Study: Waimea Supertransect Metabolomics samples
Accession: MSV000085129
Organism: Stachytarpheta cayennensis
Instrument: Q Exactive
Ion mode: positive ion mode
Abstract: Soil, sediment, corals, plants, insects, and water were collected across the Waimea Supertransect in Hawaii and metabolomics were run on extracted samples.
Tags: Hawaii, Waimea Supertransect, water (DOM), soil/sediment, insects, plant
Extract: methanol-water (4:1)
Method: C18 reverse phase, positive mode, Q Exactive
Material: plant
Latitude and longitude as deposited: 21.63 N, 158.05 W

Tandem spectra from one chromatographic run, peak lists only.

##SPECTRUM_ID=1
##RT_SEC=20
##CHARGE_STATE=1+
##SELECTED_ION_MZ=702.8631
Product m/z,Intensity
90.9772,0.406
158.9641,0.544
226.9515,1.000
294.9394,0.051
362.9262,0.167
430.9148,0.048

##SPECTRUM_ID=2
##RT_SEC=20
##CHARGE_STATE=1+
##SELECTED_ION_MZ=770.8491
Product m/z,Intensity
90.9771,0.385
158.9641,0.522
183.0374,0.011
226.9514,1.000
294.9390,0.028
362.9260,0.154
430.8594,0.015
430.9122,0.083
491.2657,0.014
706.8412,0.012

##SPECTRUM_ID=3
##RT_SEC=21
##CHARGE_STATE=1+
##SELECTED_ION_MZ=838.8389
Product m/z,Intensity
76.0539,0.011
90.9771,0.316
112.0525,0.011
158.9641,0.470
226.9514,1.000
294.9392,0.046
342.8059,0.012
362.9258,0.217
430.9134,0.144
440.7902,0.014
515.6914,0.012
605.3103,0.011

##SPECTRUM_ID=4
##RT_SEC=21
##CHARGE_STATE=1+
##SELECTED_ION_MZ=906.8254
Product m/z,Intensity
90.9771,0.356
158.9641,0.472
226.9513,1.000
281.0013,0.023
294.9396,0.044
362.9258,0.180
404.0068,0.022
430.9134,0.172
449.4866,0.026
657.7895,0.024
864.2771,0.022

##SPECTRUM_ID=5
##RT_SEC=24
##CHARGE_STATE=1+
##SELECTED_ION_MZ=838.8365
Product m/z,Intensity
90.9771,0.334
158.9641,0.464
226.9514,1.000
294.9383,0.050
362.9257,0.200
430.9135,0.167
443.8112,0.010
498.8999,0.014
607.4744,0.011

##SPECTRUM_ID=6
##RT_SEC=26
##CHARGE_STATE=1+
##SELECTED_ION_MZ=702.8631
Product m/z,Intensity
90.9771,0.414
158.9641,0.517
226.9514,1.000
294.9382,0.041
362.9261,0.150
430.9140,0.041

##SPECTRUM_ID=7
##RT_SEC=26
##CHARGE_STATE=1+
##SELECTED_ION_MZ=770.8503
Product m/z,Intensity
90.9771,0.382
158.9641,0.506
226.9514,1.000
294.9378,0.025
362.9259,0.170
430.9133,0.075

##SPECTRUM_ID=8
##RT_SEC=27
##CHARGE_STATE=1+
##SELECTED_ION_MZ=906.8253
Product m/z,Intensity
90.9771,0.302
158.9641,0.436
226.9514,1.000
294.9401,0.042
362.9266,0.172
420.0098,0.012
430.9139,0.193
498.9030,0.017
737.7242,0.018
793.0664,0.015

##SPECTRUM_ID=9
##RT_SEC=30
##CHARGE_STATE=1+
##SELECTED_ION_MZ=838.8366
Product m/z,Intensity
90.9771,0.315
158.9640,0.493
226.9514,1.000
294.9392,0.043
362.9261,0.235
362.9715,0.012
430.9136,0.140
498.8994,0.018

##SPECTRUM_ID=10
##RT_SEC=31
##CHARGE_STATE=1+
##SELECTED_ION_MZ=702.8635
Product m/z,Intensity
90.9772,0.400
158.9641,0.521
226.9514,1.000
294.9387,0.044
362.9261,0.167
430.9141,0.034

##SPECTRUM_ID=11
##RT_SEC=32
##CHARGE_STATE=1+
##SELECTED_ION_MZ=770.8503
Product m/z,Intensity
90.9771,0.351
158.9641,0.534
226.9514,1.000
294.9397,0.035
362.9261,0.165
430.9139,0.082

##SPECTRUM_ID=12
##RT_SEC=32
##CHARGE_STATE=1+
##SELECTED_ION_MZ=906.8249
Product m/z,Intensity
90.9771,0.336
135.0193,0.011
158.9641,0.509
166.0445,0.014
176.8143,0.014
226.9513,1.000
275.8335,0.013
294.9394,0.032
350.7622,0.014
362.9260,0.181
430.9135,0.145
498.9001,0.026
541.4297,0.013
545.9736,0.015

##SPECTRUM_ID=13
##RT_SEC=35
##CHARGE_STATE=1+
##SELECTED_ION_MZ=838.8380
Product m/z,Intensity
90.9771,0.297
158.9640,0.493
192.1118,0.011
226.9513,1.000
294.9388,0.038
362.9263,0.249
362.9719,0.018
377.8602,0.010
430.9135,0.152
498.9019,0.014

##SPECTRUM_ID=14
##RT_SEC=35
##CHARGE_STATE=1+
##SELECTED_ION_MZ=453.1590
Product m/z,Intensity
94.0705,0.006
267.1251,0.177
268.1327,0.011
299.1148,0.113
319.0161,0.006
329.1748,0.030
342.7136,0.006
373.1674,0.009
389.1967,0.275
439.2101,0.006
453.1587,1.000

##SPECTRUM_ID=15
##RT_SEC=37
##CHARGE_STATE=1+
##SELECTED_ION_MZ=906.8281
Product m/z,Intensity
90.9771,0.216
104.1072,0.041
158.9640,0.375
207.1811,0.030
211.1877,0.030
226.9517,1.000
283.2874,0.030
294.9402,0.045
362.9263,0.150
394.4375,0.030
398.2637,0.031
430.9147,0.139
468.0047,0.036
654.0305,0.034
670.9485,0.035
775.5012,0.031

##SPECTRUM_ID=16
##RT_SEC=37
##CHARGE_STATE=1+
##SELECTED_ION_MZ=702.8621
Product m/z,Intensity
75.9882,0.025
90.9771,0.468
104.1074,0.087
142.0555,0.029
158.9642,0.531
226.9514,1.000
294.9387,0.081
301.0454,0.032
362.9265,0.152
430.9141,0.040

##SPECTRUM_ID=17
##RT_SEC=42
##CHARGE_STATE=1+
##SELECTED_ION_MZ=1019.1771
Product m/z,Intensity
94.9301,0.011
122.9247,0.300
136.9402,0.012
206.8859,0.101
206.9823,0.017
207.0151,0.012
284.9934,0.010
327.0032,0.015
345.0143,0.016
445.1104,1.000
483.0668,0.032

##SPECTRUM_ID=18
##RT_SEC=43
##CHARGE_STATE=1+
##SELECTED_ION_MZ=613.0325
Product m/z,Intensity
122.9247,0.486
155.0320,0.018
177.0549,0.010
206.8859,0.057
206.9830,0.044
207.0144,0.060
209.0804,0.041
243.1723,0.011
261.1823,0.028
327.0032,0.013
407.2433,0.017
419.2063,0.016
437.2142,0.026
445.1106,1.000

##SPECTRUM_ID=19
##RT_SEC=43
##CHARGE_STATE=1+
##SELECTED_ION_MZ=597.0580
Product m/z,Intensity
122.9248,0.091
136.9402,0.059
159.0443,0.049
177.0547,0.065
191.0076,0.039
191.0701,0.189
191.1023,0.034
195.0654,0.103
209.0808,0.161
217.0466,0.041
301.0706,0.035
384.9961,0.067
429.1370,0.444
445.1101,1.000
455.1169,0.054
487.0269,0.043
505.0374,0.227
523.0454,0.042

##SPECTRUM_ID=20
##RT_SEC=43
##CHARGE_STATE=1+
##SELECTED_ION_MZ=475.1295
Product m/z,Intensity
209.0811,0.183
217.0344,0.124
231.0347,1.000
235.0450,0.517
249.0609,0.197
259.0449,0.286
267.0711,0.213
273.0621,0.138
277.0555,0.294
289.0554,0.254
291.0710,0.173
309.0815,0.166
333.0816,0.325
351.0921,0.129
361.0765,0.808
379.0871,0.661
429.1241,0.140
447.1346,0.174

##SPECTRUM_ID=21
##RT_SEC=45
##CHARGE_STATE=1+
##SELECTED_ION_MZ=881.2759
Product m/z,Intensity
209.0810,0.181
231.0347,1.000
235.0451,0.307
249.0605,0.262
259.0448,0.206
267.0710,0.209
277.0555,0.271
289.0553,0.242
291.0715,0.219
309.0817,0.210
333.0815,0.378
351.0929,0.138
361.0765,1.000
379.0872,0.877
411.1151,0.202
429.1241,0.476
447.1349,0.502
475.1292,0.794

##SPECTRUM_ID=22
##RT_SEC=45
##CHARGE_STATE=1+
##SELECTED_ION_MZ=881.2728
Product m/z,Intensity
209.0808,0.156
231.0348,1.000
235.0452,0.308
249.0650,0.288
259.0450,0.209
267.0714,0.215
277.0555,0.282
289.0552,0.259
291.0712,0.210
309.0814,0.194
333.0818,0.383
351.0927,0.162
361.0767,0.890
379.0873,0.885
411.1151,0.194
429.1242,0.473
447.1344,0.582
475.1290,0.800

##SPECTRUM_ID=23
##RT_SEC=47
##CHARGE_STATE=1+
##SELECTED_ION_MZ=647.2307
Product m/z,Intensity
81.0704,0.032
93.0704,0.028
107.0852,0.026
119.0855,0.037
121.1013,0.032
133.1016,0.034
145.1009,0.027
167.1064,0.033
181.1224,0.024
221.1543,0.030
222.9978,0.232
241.0084,0.507
429.1364,0.058
439.2140,0.036
455.2022,0.024
471.1996,0.160
629.2179,0.093
647.2330,1.000

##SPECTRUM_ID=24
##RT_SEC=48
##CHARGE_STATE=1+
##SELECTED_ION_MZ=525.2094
Product m/z,Intensity
96.9283,0.006
209.0815,0.007
210.0844,0.005
217.0462,0.009
245.0621,0.007
277.1772,0.008
287.0379,0.008
289.0535,0.035
303.0090,0.028
305.0262,0.090
327.1044,0.006
361.0869,0.009
439.2253,0.015
445.2149,0.007
463.2216,0.014
481.2219,0.158
507.1993,0.105
525.2103,1.000

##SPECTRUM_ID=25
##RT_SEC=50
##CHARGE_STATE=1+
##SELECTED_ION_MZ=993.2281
Product m/z,Intensity
94.9301,0.926
136.9402,0.481
180.9300,1.000
209.0795,0.012
429.1345,0.013
445.1105,0.546

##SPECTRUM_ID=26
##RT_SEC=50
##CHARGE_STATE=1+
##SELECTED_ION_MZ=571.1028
Product m/z,Intensity
78.9563,0.266
120.9664,0.084
164.9561,0.288
217.0470,0.079
249.0730,0.025
267.0832,0.011
429.1366,1.000
445.1104,0.560

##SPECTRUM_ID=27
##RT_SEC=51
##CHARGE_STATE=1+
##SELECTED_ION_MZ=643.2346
Product m/z,Intensity
161.0187,0.017
217.0472,0.025
237.0347,0.042
429.1367,0.364
437.1931,0.024
449.1938,0.021
451.2109,0.018
467.2053,0.146
496.1715,0.049
549.2739,0.020
551.2519,0.015
555.2236,0.029
583.2181,0.215
611.2108,0.023
615.2487,0.019
625.2122,0.016
625.2929,0.032
643.2354,1.000

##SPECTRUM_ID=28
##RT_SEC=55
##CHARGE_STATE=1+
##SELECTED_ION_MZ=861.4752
Product m/z,Intensity
150.1313,0.025
153.1766,0.029
455.1151,0.039
475.2073,0.032
535.2372,0.031
561.2484,0.102
588.6297,0.030
621.2747,0.093
622.2820,0.168
815.0460,0.033
861.4747,1.000

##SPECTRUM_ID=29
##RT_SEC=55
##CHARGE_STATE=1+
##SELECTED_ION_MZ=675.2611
Product m/z,Intensity
176.9355,0.024
178.9876,0.058
192.9664,0.209
222.9767,0.050
268.9822,1.000
445.1105,0.986
451.1455,0.045
470.1921,0.033
497.1828,0.039
514.1790,0.062
557.2385,0.111
588.2567,0.055
601.2267,0.025
615.2452,0.045
616.2484,0.304
643.2401,0.075
660.2444,0.026
675.2648,0.716

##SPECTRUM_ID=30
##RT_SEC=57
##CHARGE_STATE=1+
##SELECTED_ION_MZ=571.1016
Product m/z,Intensity
78.9563,0.255
120.9664,0.086
164.9561,0.299
217.0470,0.090
249.0735,0.033
395.2044,0.010
429.1366,1.000
445.1104,0.592
